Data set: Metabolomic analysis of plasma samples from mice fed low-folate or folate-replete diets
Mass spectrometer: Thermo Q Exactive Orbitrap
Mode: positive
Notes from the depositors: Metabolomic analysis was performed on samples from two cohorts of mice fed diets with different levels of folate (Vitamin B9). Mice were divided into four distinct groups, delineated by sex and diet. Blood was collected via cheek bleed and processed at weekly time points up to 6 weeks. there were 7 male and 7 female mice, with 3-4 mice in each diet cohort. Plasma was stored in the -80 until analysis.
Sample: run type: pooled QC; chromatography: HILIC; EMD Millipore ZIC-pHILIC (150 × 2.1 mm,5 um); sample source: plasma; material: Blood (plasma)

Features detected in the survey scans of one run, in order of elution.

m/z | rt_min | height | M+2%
822.749 | 10.71 | 2.0e5 | -
803.231 | 10.71 | 1.9e5 | -
193.134 | 10.71 | 1.5e5 | -
232.140 | 10.73 | 7.9e5 | -
683.359 | 10.73 | 4.1e5 | -
682.039 | 10.73 | 2.8e5 | -
652.430 | 10.73 | 2.7e5 | -
653.474 | 10.73 | 2.2e5 | -
743.641 | 10.73 | 2.1e5 | -
714.470 | 10.73 | 2.0e5 | -
232.165 | 10.73 | 1.8e5 | -
715.948 | 10.73 | 1.7e5 | -
324.845 | 10.73 | 1.6e5 | -
781.612 | 10.73 | 1.2e5 | -
744.586 | 10.75 | 5.6e5 | -
744.680 | 10.75 | 5.0e5 | -
710.830 | 10.75 | 3.5e5 | -
781.761 | 10.75 | 3.3e5 | -
714.615 | 10.75 | 2.6e5 | -
147.113 | 10.75 | 2.3e5 | -
676.128 | 10.75 | 2.2e5 | -
349.183 | 10.75 | 2.1e5 | -
782.723 | 10.75 | 1.6e5 | -
74.096 | 10.75 | 1.4e5 | -
219.134 | 10.77 | 7.2e5 | -
247.140 | 10.77 | 4.5e5 | -
679.968 | 10.77 | 2.8e5 | -
750.093 | 10.77 | 2.5e5 | -
626.498 | 10.77 | 2.5e5 | -
715.710 | 10.77 | 1.9e5 | -
308.091 | 10.79 | 8.3e5 | -
714.423 | 10.79 | 3.5e5 | -
681.858 | 10.79 | 3.5e5 | -
221.077 | 10.79 | 3.3e5 | -
873.528 | 10.79 | 2.9e5 | -
744.822 | 10.79 | 2.9e5 | -
708.325 | 10.79 | 2.7e5 | -
132.102 | 10.79 | 2.0e5 | -
205.082 | 10.79 | 1.8e5 | -
133.061 | 10.79 | 1.6e5 | -
154.074 | 10.79 | 1.3e5 | -
125.090 | 10.79 | 1.1e5 | -
243.098 | 10.79 | 9.9e4 | -
781.811 | 10.81 | 5.1e5 | -
853.494 | 10.81 | 2.5e5 | -
823.012 | 10.81 | 2.4e5 | -
782.013 | 10.81 | 2.3e5 | -
744.393 | 10.81 | 1.9e5 | -
217.082 | 10.81 | 1.0e5 | -
822.854 | 10.83 | 4.2e5 | -
758.884 | 10.83 | 3.0e5 | -
679.879 | 10.83 | 2.4e5 | -
708.373 | 10.83 | 2.0e5 | -
212.014 | 10.83 | 1.9e5 | -
714.518 | 10.83 | 1.8e5 | -
822.906 | 10.85 | 4.7e5 | -
750.194 | 10.85 | 3.0e5 | -
822.801 | 10.85 | 2.8e5 | -
680.010 | 10.85 | 2.7e5 | -
254.939 | 10.85 | 1.8e5 | -
826.271 | 10.85 | 1.7e5 | -
868.622 | 10.85 | 1.7e5 | -
708.514 | 10.85 | 1.5e5 | -
710.739 | 10.87 | 3.4e5 | -
822.961 | 10.87 | 3.0e5 | -
873.627 | 10.87 | 1.8e5 | -
918.330 | 10.87 | 1.5e5 | -
456.840 | 10.87 | 1.5e5 | -
324.129 | 10.87 | 1.5e5 | -
970.807 | 10.87 | 1.4e5 | -
179.991 | 10.87 | 1.0e5 | -
336.894 | 10.89 | 4.1e5 | -
652.255 | 10.89 | 3.6e5 | -
653.738 | 10.89 | 2.8e5 | -
358.876 | 10.89 | 2.7e5 | -
970.585 | 10.89 | 2.6e5 | -
683.087 | 10.89 | 2.4e5 | -
970.364 | 10.89 | 2.2e5 | -
438.842 | 10.89 | 2.1e5 | -
625.203 | 10.89 | 2.0e5 | -
212.081 | 10.89 | 1.7e5 | -
300.983 | 10.89 | 1.5e5 | -
683.315 | 10.91 | 2.7e5 | -
416.860 | 10.91 | 2.2e5 | -
134.118 | 10.91 | 1.8e5 | -
212.109 | 10.91 | 1.5e5 | -
715.854 | 10.91 | 1.4e5 | -
821.117 | 10.91 | 1.4e5 | -
743.737 | 10.91 | 1.3e5 | -
176.962 | 10.93 | 8.6e5 | -
714.327 | 10.93 | 4.5e5 | -
256.928 | 10.93 | 3.5e5 | -
653.473 | 10.93 | 1.8e5 | -
396.860 | 10.93 | 1.2e5 | -
316.894 | 10.93 | 1.1e5 | -
414.884 | 10.95 | 3.6e5 | -
380.858 | 10.95 | 3.4e5 | -
223.075 | 10.95 | 3.1e5 | -
278.910 | 10.95 | 2.8e5 | -
203.053 | 10.95 | 2.4e5 | -
436.866 | 10.95 | 2.3e5 | -
652.474 | 10.95 | 1.7e5 | -
469.105 | 10.95 | 1.4e5 | -
198.944 | 10.95 | 1.3e5 | -
744.489 | 10.97 | 3.2e5 | -
683.040 | 10.97 | 2.8e5 | -
803.289 | 10.97 | 2.8e5 | -
803.525 | 10.97 | 2.2e5 | -
758.999 | 10.97 | 1.9e5 | -
646.820 | 10.97 | 1.5e5 | -
653.650 | 10.99 | 3.1e5 | -
750.144 | 10.99 | 2.0e5 | -
679.969 | 10.99 | 1.9e5 | -
715.901 | 10.99 | 1.8e5 | -
262.907 | 10.99 | 1.7e5 | -
751.393 | 10.99 | 1.4e5 | -
910.462 | 10.99 | 1.4e5 | -
710.875 | 11.01 | 2.7e5 | -
715.664 | 11.01 | 2.6e5 | -
100.112 | 11.01 | 2.0e5 | -
357.933 | 11.01 | 1.6e5 | -
751.344 | 11.01 | 1.5e5 | -
968.583 | 11.03 | 2.1e5 | -
873.429 | 11.03 | 1.9e5 | -
787.861 | 11.03 | 1.7e5 | -
84.285 | 11.03 | 1.5e5 | -
708.183 | 11.03 | 1.4e5 | -
243.027 | 11.03 | 1.0e5 | -
74.096 | 11.03 | 9.9e4 | -
714.280 | 11.05 | 2.6e5 | -
781.662 | 11.05 | 2.4e5 | -
781.610 | 11.05 | 1.9e5 | -
758.660 | 11.05 | 1.8e5 | -
212.175 | 11.05 | 1.8e5 | -
625.245 | 11.05 | 1.3e5 | -
676.221 | 11.05 | 1.3e5 | -
290.171 | 11.05 | 1.1e5 | -
136.022 | 11.05 | 1.0e5 | -
316.127 | 11.07 | 4.1e5 | -
744.775 | 11.07 | 3.4e5 | -
751.445 | 11.07 | 2.9e5 | -
750.043 | 11.07 | 2.3e5 | -
679.924 | 11.07 | 1.9e5 | -
716.469 | 11.07 | 1.8e5 | -
787.911 | 11.07 | 1.4e5 | -
680.228 | 11.07 | 1.0e5 | -
710.921 | 11.09 | 2.9e5 | -
744.871 | 11.09 | 1.8e5 | -
826.159 | 11.09 | 1.8e5 | -
803.584 | 11.09 | 1.6e5 | -
348.140 | 11.09 | 1.5e5 | -
310.113 | 11.10 | 6.2e5 | -
681.902 | 11.10 | 3.3e5 | -
683.361 | 11.10 | 3.1e5 | -
853.619 | 11.10 | 2.7e5 | -
853.432 | 11.10 | 2.3e5 | -
744.391 | 11.10 | 1.8e5 | -
714.185 | 11.10 | 1.5e5 | -
710.967 | 11.12 | 2.5e5 | -
653.693 | 11.12 | 2.0e5 | -
171.186 | 11.12 | 1.8e5 | -
751.244 | 11.12 | 1.7e5 | -
853.746 | 11.12 | 1.3e5 | -
76.076 | 11.12 | 1.3e5 | -
142.948 | 11.14 | 4.6e5 | -
680.011 | 11.14 | 2.9e5 | -
212.139 | 11.14 | 2.1e5 | -
822.907 | 11.14 | 1.5e5 | -
708.278 | 11.16 | 2.2e5 | -
714.374 | 11.16 | 2.1e5 | -
814.626 | 11.16 | 1.8e5 | -
626.414 | 11.16 | 1.7e5 | -
781.916 | 11.16 | 1.6e5 | -
772.583 | 11.16 | 1.1e5 | -
347.180 | 11.18 | 9.0e5 | -
652.255 | 11.18 | 2.6e5 | -
353.134 | 11.18 | 2.3e5 | -
300.891 | 11.18 | 1.9e5 | -
970.475 | 11.18 | 1.3e5 | -
320.181 | 11.18 | 1.3e5 | -
259.957 | 11.18 | 1.1e5 | -
781.812 | 11.20 | 3.3e5 | -
653.562 | 11.20 | 2.9e5 | -
218.150 | 11.20 | 2.5e5 | -
758.773 | 11.20 | 2.2e5 | -
853.560 | 11.20 | 2.0e5 | -
743.791 | 11.20 | 2.0e5 | -
233.161 | 11.20 | 1.7e5 | -
654.257 | 11.20 | 1.4e5 | -
304.161 | 11.20 | 1.4e5 | -
179.991 | 11.20 | 1.2e5 | -
291.155 | 11.22 | 7.4e5 | -
710.693 | 11.22 | 3.7e5 | -
715.710 | 11.22 | 3.1e5 | -
683.496 | 11.22 | 2.2e5 | -
744.441 | 11.22 | 2.2e5 | -
652.170 | 11.22 | 1.8e5 | -
853.682 | 11.22 | 1.7e5 | -
212.175 | 11.22 | 1.5e5 | -
331.147 | 11.22 | 1.1e5 | -
